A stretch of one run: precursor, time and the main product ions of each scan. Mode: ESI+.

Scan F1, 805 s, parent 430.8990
90.973	10
121.100	7
125.088	6
127.108	9
153.047	6
158.074	6
158.960	29
158.990	8
167.102	6
177.007	10
198.065	6
224.982	6
226.942	10
244.065	7
294.929	7
341.807	6
357.194	6
365.092	100
366.097	7
374.297	6
429.271	8
429.308	7

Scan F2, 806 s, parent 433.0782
90.971	8
126.969	8
146.994	9
162.993	10
168.062	9
184.889	11
192.187	11
193.062	8
197.004	9
207.022	8
226.939	10
265.073	10
267.047	10
295.062	8
301.071	8
321.134	9
365.093	100
366.100	25
367.098	13
371.089	8
371.196	8
399.200	9

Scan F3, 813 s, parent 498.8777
90.972	7
123.039	6
126.973	10
158.974	9
171.108	7
203.059	6
205.072	8
210.076	8
224.973	7
227.012	9
243.078	8
247.089	7
294.921	14
295.129	7
341.237	7
363.109	6
365.093	100
366.098	14
429.278	8
442.776	7
495.392	7
497.232	9

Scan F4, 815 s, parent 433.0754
90.974	14
158.963	12
162.989	10
165.001	7
177.002	14
185.037	7
200.079	7
203.039	7
212.998	9
240.950	7
267.037	10
294.935	6
301.125	6
322.110	6
335.103	6
348.086	6
364.653	7
365.091	100
366.094	31
366.157	8
367.936	6
431.254	7

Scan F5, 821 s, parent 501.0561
102.126	10
158.960	16
172.090	10
209.070	9
216.014	12
219.058	8
223.151	10
226.939	9
252.117	10
254.100	19
267.040	9
289.119	9
303.119	11
347.085	11
365.091	100
366.095	34
367.092	29
369.780	9
374.239	9
399.228	9
499.265	9
499.351	22

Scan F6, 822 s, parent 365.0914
113.057	8
123.044	9
151.841	7
158.954	10
158.995	11
162.990	7
164.999	9
193.072	10
205.078	7
219.081	9
227.061	8
254.084	7
255.124	8
264.119	7
305.068	14
320.246	10
321.151	8
327.242	8
337.206	10
347.077	9
363.237	7
365.095	100

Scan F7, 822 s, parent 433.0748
90.974	20
134.994	8
136.075	12
158.957	14
162.994	10
164.002	10
177.004	7
185.040	8
187.141	8
197.081	7
219.058	8
226.943	9
263.153	7
297.020	7
343.244	9
347.091	8
348.093	11
365.091	100
366.096	32
368.416	8
431.249	9
431.292	14

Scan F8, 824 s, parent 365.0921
100.071	10
113.042	9
158.149	7
158.965	9
173.072	12
184.882	14
198.992	16
206.084	9
209.108	11
231.091	10
233.052	8
243.090	9
248.977	7
249.106	7
295.129	9
318.222	8
319.187	9
319.223	8
347.085	9
350.229	7
363.170	7
365.093	100

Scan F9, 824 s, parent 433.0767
145.050	8
158.958	24
161.018	8
162.990	9
172.092	8
185.040	9
226.939	8
276.335	10
297.139	9
299.113	10
301.153	9
303.216	8
310.160	10
321.131	8
348.101	8
364.224	9
365.089	100
366.093	17
367.094	9
386.200	12
431.204	9
431.351	17

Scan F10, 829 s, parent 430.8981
90.972	10
121.096	22
158.955	19
158.973	9
159.997	10
177.005	15
182.956	9
184.978	11
185.040	11
191.100	10
206.981	12
211.085	10
226.945	10
227.011	9
235.130	10
358.214	9
363.273	10
364.190	10
364.946	9
365.091	100
366.098	18
429.297	21

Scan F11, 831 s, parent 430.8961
88.044	14
90.972	19
123.046	17
135.063	11
158.961	10
177.005	17
179.067	10
179.123	11
180.063	12
201.151	10
259.269	12
262.096	11
295.143	13
304.144	9
315.172	10
317.272	9
365.092	100
366.102	34
371.235	12
427.340	12
428.279	15
429.304	28

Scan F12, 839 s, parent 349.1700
113.097	11
151.016	10
151.102	8
159.068	9
170.023	11
175.067	10
175.146	9
184.062	9
194.092	11
197.067	10
198.177	8
202.060	10
221.107	8
235.120	10
243.133	10
281.178	10
302.126	8
310.293	12
347.152	12
347.194	16
347.237	10
349.171	100

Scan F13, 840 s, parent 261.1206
91.051	8
107.044	16
111.081	7
127.051	12
135.077	16
138.055	7
147.076	17
149.051	12
152.051	12
161.090	39
164.102	8
165.111	16
173.087	12
179.101	22
180.110	8
189.084	18
206.114	10
219.117	8
220.164	14
221.160	8
245.148	9
261.121	100

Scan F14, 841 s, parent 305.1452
107.962	13
113.061	11
124.082	9
145.968	9
165.088	11
186.098	9
188.080	10
191.108	9
193.777	10
207.118	9
212.226	15
217.135	12
221.190	11
231.129	11
246.212	9
247.086	9
247.111	12
247.204	10
248.187	12
261.134	9
303.132	11
305.145	100

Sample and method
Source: Homo sapiens
MS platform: maXis
Run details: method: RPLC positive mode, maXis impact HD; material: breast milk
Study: human breast milk metabolomics (positive mode)
Keywords: breast milk, prenatal, drugs
